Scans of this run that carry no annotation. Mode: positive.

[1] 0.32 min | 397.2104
72.081 3
84.081 30
87.055 5
97.028 4
100.076 100
101.079 4
110.071 8
129.102 22
130.086 37
136.062 4
136.076 17
147.113 53
178.086 10
223.108 56
223.155 4
224.112 9
248.113 3
250.094 4
251.101 4
251.151 4
310.177 5
397.208 39

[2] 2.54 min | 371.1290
86.097 2
148.076 13
149.079 1
166.086 100
167.090 10
168.102 1
228.033 2
255.054 2
273.064 2
273.160 5
274.164 1
291.170 10
292.174 2

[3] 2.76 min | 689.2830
70.065 3
72.081 3
86.097 7
120.081 2
126.091 1
180.102 3
271.143 2
285.160 5
325.153 2
343.123 2
343.165 53
344.173 100
345.176 18
440.217 5
466.234 5
469.256 5
470.259 2
565.300 6
566.307 2
591.318 7
592.317 2
689.282 8

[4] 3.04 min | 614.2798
126.022 42
159.117 7
199.148 7
208.064 13
209.133 15
213.164 8
227.143 15
227.179 6
241.195 5
319.242 22
320.245 7
337.252 48
338.256 16
462.267 100
463.270 39
464.269 12
480.278 31
481.281 14
482.278 4
498.288 17
499.291 7
516.298 7

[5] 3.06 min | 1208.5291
126.022 29
159.117 4
185.132 2
199.148 5
208.064 11
209.133 12
213.164 7
227.143 12
227.179 6
241.195 3
319.242 20
320.246 5
337.252 48
338.256 10
462.267 100
463.271 23
480.278 28
481.281 6
498.289 20
499.293 5
516.299 7
533.324 3

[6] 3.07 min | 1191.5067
126.022 36
159.117 7
185.132 3
199.148 6
208.064 14
209.133 16
211.148 4
213.164 7
225.165 3
227.144 16
227.179 7
241.195 4
319.242 25
320.246 5
337.252 51
338.256 11
462.267 100
463.271 24
480.278 31
481.281 7
498.289 16
499.292 3

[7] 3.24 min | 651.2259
70.066 1
72.081 1
86.097 5
148.004 2
180.102 4
263.025 1
494.914 1
500.213 5
501.281 1
518.224 10
520.273 1
521.174 1
536.235 100
537.237 31
552.202 1
554.245 12
555.250 7
575.291 1
624.029 1

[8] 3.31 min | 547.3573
70.065 3
72.081 2
84.044 1
86.096 4
111.044 2
123.117 2
140.069 2
151.844 2
361.234 3
547.361 100

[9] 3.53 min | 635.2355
86.097 5
95.086 4
148.004 22
150.058 3
246.138 3
266.199 4
277.195 5
308.065 4
343.932 4
346.996 4
395.254 4
502.230 90
503.231 28
518.293 5
520.239 100
521.244 36
536.233 23
537.238 6

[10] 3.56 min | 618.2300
72.081 2
86.097 3
91.927 2
99.959 1
148.004 100
201.055 2
209.814 1
293.150 2
337.253 2
359.236 2
395.257 25
396.261 5
484.251 17
485.252 3
486.267 10
502.263 16
503.264 3
504.276 12
520.270 21
521.272 3
538.280 3
553.356 2

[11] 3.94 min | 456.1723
81.070 5
121.101 7
211.064 6
229.075 58
230.079 6
243.090 7
247.085 16
251.095 11
269.106 34
287.117 5
315.163 28
316.167 6
317.179 6
333.174 100
334.177 20
335.190 13
351.185 76
352.188 16
369.196 23
415.147 6
433.157 22
434.160 5

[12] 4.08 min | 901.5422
52.976 5
173.996 7
180.103 8
290.207 6
429.231 13
447.241 84
465.252 100
466.255 30
483.263 10
493.251 8
538.854 9
855.527 11
857.512 8

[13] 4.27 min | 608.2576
65.903 4
112.851 4
229.035 4
423.145 5
439.219 5
451.251 10
469.264 75
470.267 17
487.273 100
488.277 33
567.230 54
568.236 31
585.241 22

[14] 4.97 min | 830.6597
91.928 3
96.028 1
208.103 1
225.175 1
297.161 1
299.257 8
357.279 2
374.919 1
415.282 7
437.195 24
437.264 100
438.200 6
438.267 37
438.358 45
439.213 2
439.271 9
439.362 8
485.816 2
492.408 2
492.914 2
613.984 2
742.917 2

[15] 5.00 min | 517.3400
57.000 1
73.987 1
81.070 2
90.085 1
95.085 2
104.107 3
105.069 1
109.101 2
115.074 2
119.086 2
121.101 2
126.022 2
140.068 2
464.291 2
517.341 100

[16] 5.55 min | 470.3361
89.060 1
90.977 1
95.085 1
172.050 1
213.089 4
319.261 1
321.276 52
322.279 12
470.337 100

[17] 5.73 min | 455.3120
173.021 100
174.024 8
305.280 2
437.301 1
455.313 30

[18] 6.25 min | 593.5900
55.029 4
90.116 5
115.097 5
194.215 6
302.372 6
309.327 35
310.310 100
311.314 31
327.337 44
400.999 6
437.883 5
593.596 7

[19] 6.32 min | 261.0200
96.879 2
107.060 4
116.973 2
128.985 8
132.991 3
136.178 2
152.000 2
152.985 17
156.980 4
170.995 30
175.086 3
176.001 41
184.974 4
189.199 2
194.011 100
195.014 10
201.078 4
202.985 3
214.986 6
217.026 3
238.001 32
239.005 4

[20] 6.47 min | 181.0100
57.935 4
82.029 1
98.961 9
114.956 4
115.964 3
116.972 100
117.980 3
125.972 6
126.968 1
132.967 2
139.098 2
139.988 81
140.082 2
140.996 16
141.066 1
148.962 6
164.082 6
171.978 4

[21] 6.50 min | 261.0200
81.034 2
107.060 4
128.985 4
132.990 2
136.087 2
152.001 4
152.984 13
156.980 3
170.995 21
175.123 2
176.001 40
178.987 2
184.975 3
194.011 100
195.015 8
202.985 3
214.985 3
217.028 2
219.990 3
229.048 2
238.001 31
239.004 3

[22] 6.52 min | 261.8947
81.034 3
128.985 5
136.087 3
152.985 18
154.980 6
156.980 3
170.996 23
171.998 3
172.991 12
176.001 36
177.004 4
177.996 22
178.989 4
194.011 100
195.015 6
196.006 69
201.077 5
202.983 3
207.217 3
219.990 5
238.001 24
239.996 15

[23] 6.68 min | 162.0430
91.964 4
109.010 14
110.005 100
114.957 5
114.980 45
115.964 5
116.973 6
117.980 5
118.015 11
119.010 52
119.060 5
120.056 6
121.016 51
121.076 5
122.072 13
122.084 10
132.991 72
133.975 5
134.986 5
139.027 66
157.986 27
162.043 75

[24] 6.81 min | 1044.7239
73.047 8
77.042 10
91.057 60
93.037 12
105.073 29
147.120 100
213.006 8
217.199 27
229.001 73
230.964 7
232.996 8
240.984 7
247.011 8
281.105 13
283.086 8
297.102 9
349.765 7
433.298 100
434.302 26
496.031 8
625.146 9
941.784 8

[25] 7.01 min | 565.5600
59.050 2
115.964 3
205.027 3
281.296 34
282.278 100
283.282 18
299.306 26
309.325 30
310.309 99
311.314 31
327.338 26
328.341 4
482.353 3
508.438 3
565.566 13

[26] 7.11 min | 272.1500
66.989 3
73.080 3
119.912 3
124.087 5
130.892 4
144.853 4
148.088 7
149.071 4
189.114 5
190.098 7
213.116 4
214.098 5
230.141 41
231.124 50
232.069 46
249.871 4
272.150 100

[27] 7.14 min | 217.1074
60.020 3
91.967 3
114.957 3
133.930 46
134.072 15
135.056 6
135.067 5
135.927 42
136.050 5
149.083 4
150.066 5
151.941 70
153.937 82
169.952 4
174.103 15
174.957 6
175.099 56
176.081 30
176.092 8
176.119 16
177.077 8
217.106 100

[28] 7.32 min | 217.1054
80.948 70
90.977 21
107.967 14
133.930 15
134.072 6
135.092 7
135.927 15
136.087 5
148.086 5
151.941 32
153.937 27
159.092 5
174.103 6
175.085 4
175.098 31
175.122 4
176.081 15
176.094 4
176.119 18
176.953 6
200.118 8
217.105 100

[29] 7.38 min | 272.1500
64.978 7
65.906 1
90.977 2
91.926 2
93.108 1
119.088 1
124.087 3
135.002 3
148.087 6
149.071 6
162.998 3
176.790 1
186.935 1
190.096 3
214.099 1
225.109 2
230.140 62
231.124 29
231.144 8
232.070 21
232.126 2
272.150 100

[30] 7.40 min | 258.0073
62.982 1
64.978 1
80.948 5
87.977 100
90.977 8
104.008 81
105.004 8
105.011 2
107.061 2
124.088 2
134.071 1
147.014 18
148.009 3
155.964 4
161.970 1
190.020 20
194.011 1

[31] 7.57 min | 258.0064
62.982 1
80.948 5
87.977 100
88.980 1
90.977 6
104.008 84
105.004 7
105.011 2
107.060 2
120.987 1
147.014 15
148.009 5
155.964 4
190.020 24
213.765 1

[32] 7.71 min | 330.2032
57.935 6
83.061 8
124.087 80
125.071 4
125.091 4
148.087 15
165.114 65
166.098 23
166.118 5
182.889 5
199.891 3
207.124 100
208.127 12
208.884 3
225.881 3
226.878 26
230.141 5
244.889 22
264.872 7
265.875 5
266.873 45
284.883 27

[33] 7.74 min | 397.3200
80.948 7
192.911 2
202.896 2
213.867 2
220.907 2
220.932 1
248.901 2
311.370 2
314.737 2
321.326 4
323.033 2
379.314 100
379.364 3
380.316 30
397.325 44

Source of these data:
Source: Mus musculus
MS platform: Q Exactive
Study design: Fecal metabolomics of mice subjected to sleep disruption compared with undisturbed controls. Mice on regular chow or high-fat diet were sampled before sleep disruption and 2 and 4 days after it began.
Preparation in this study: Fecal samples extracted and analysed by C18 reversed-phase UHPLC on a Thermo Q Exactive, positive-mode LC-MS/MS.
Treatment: sleep disruption
Strain: C57BL/6N
Time: day 4 of sleep disruption
Latitude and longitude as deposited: 42.06 N, 87.67 W
Medium: high-fat diet
Method: C18 RP UHPLC, Q Exactive, positive mode
Material: feces
Project: ONR MouseStudy
Tags: Sleep Disruption
